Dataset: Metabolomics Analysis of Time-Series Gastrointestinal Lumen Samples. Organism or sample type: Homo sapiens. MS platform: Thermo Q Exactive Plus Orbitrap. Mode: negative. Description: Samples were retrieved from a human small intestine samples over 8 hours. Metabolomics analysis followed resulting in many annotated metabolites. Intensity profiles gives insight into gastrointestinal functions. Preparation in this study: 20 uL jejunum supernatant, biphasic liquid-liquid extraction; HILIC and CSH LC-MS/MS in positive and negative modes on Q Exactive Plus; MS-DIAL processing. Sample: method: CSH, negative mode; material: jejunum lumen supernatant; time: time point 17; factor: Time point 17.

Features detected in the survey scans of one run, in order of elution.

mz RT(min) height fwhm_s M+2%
148.1116 4.35 1.6e5 3 -
213.0206 4.35 1.6e5 29 -
336.9088 4.36 1.4e5 3 -
157.0854 4.36 1.3e5 5 -
209.9333 4.37 1.3e5 2 -
373.0089 4.37 1.2e5 5 -
305.0221 4.37 1.9e5 14 -
400.8702 4.37 9.8e4 1 -
556.8553 4.37 9.6e4 1 -
135.0343 4.38 2.2e5 18 -
137.0259 4.39 1.8e5 9 -
292.9450 4.39 2.1e5 2 -
753.5401 4.40 1.6e5 5 -
473.3831 4.40 8.7e4 3 -
212.0206 4.40 9.0e5 2 -
397.2840 4.41 2.5e5 3 -
310.9010 4.41 2.4e5 16 -
148.1117 4.41 1.6e5 3 -
421.3286 4.42 6.0e5 3 -
407.3129 4.42 1.8e5 3 -
435.3133 4.43 4.5e5 3 67
453.3125 4.43 6.0e5 3 27
212.0549 4.43 4.3e5 30 -
463.3421 4.43 4.2e5 3 -
477.3570 4.43 4.1e5 3 -
513.2903 4.43 2.2e5 3 -
812.5426 4.43 1.1e5 2 -
284.9892 4.45 1.1e5 5 -
212.0959 4.46 3.0e5 5 -
215.0811 4.46 1.2e5 4 -
447.3446 4.46 1.1e5 3 -
114.9347 4.46 9.0e4 4 -
116.9708 4.46 1.8e5 16 -
374.8933 4.46 1.6e5 7 -
330.9987 4.46 9.7e4 2 -
138.0181 4.46 8.8e4 14 -
835.5322 4.48 3.4e5 3 -
747.5645 4.49 9.5e4 3 -
233.9229 4.49 2.2e5 48 -
748.5550 4.49 2.0e5 3 -
211.2260 4.49 2.0e5 3 -
838.5590 4.50 1.9e5 3 -
486.8984 4.50 9.6e4 12 -
213.1323 4.51 1.4e5 11 -
116.9269 4.51 1.4e5 6 -
129.0905 4.51 1.1e5 3 -
788.5429 4.51 4.1e5 4 -
212.0449 4.51 1.5e5 4 -
370.8673 4.51 1.4e5 6 -
212.1061 4.51 9.9e4 2 -
212.1344 4.52 5.5e5 2 -
215.0804 4.52 7.9e4 5 -
212.0118 4.53 2.2e5 4 -
886.5511 4.54 2.0e5 4 -
885.5482 4.56 4.5e5 4 -
212.0993 4.56 1.6e5 16 -
484.3286 4.56 1.3e5 3 -
304.2086 4.56 8.8e4 2 -
212.1060 4.58 1.0e5 7 -
212.9264 4.58 3.0e5 3 -
212.0515 4.58 2.4e5 20 -
211.2255 4.59 2.7e5 3 -
213.0208 4.59 1.4e5 10 -
800.5440 4.59 1.1e5 3 -
157.0854 4.60 1.5e5 2 -
155.9454 4.60 2.4e5 101 -
403.3052 4.60 1.7e5 2 -
370.2425 4.60 1.4e5 6 -
264.0157 4.60 1.2e5 4 -
446.2222 4.60 1.0e5 3 -
174.9522 4.61 9.2e5 110 -
861.5478 4.61 7.2e5 3 -
139.0054 4.61 6.3e5 4 -
288.9076 4.61 3.1e5 31 -
864.5738 4.61 2.9e5 4 -
156.9417 4.61 2.6e5 98 -
463.3545 4.61 2.6e5 3 -
419.3182 4.61 2.0e5 7 -
118.0282 4.61 1.7e5 5 -
465.3245 4.61 1.3e5 2 -
487.3987 4.62 2.0e5 3 -
450.3129 4.62 1.3e5 4 -
920.5619 4.62 1.0e5 2 -
824.5427 4.63 1.7e5 4 -
220.0188 4.64 1.6e5 8 -
865.5772 4.65 1.3e5 5 -
142.9773 4.65 9.4e4 13 -
116.9708 4.66 1.7e5 8 -
239.0585 4.66 1.1e5 4 -
215.0810 4.66 1.0e5 4 -
135.0343 4.67 2.2e5 3 -
434.3366 4.67 9.4e4 5 -
404.8956 4.68 1.0e5 13 -
211.2262 4.70 2.3e5 5 -
387.0249 4.70 1.2e5 6 -
483.3255 4.71 4.7e5 16 -
482.3316 4.71 4.2e5 11 -
311.1675 4.71 3.6e5 25 -
508.3476 4.71 2.7e5 7 -
507.3732 4.71 2.1e5 8 -
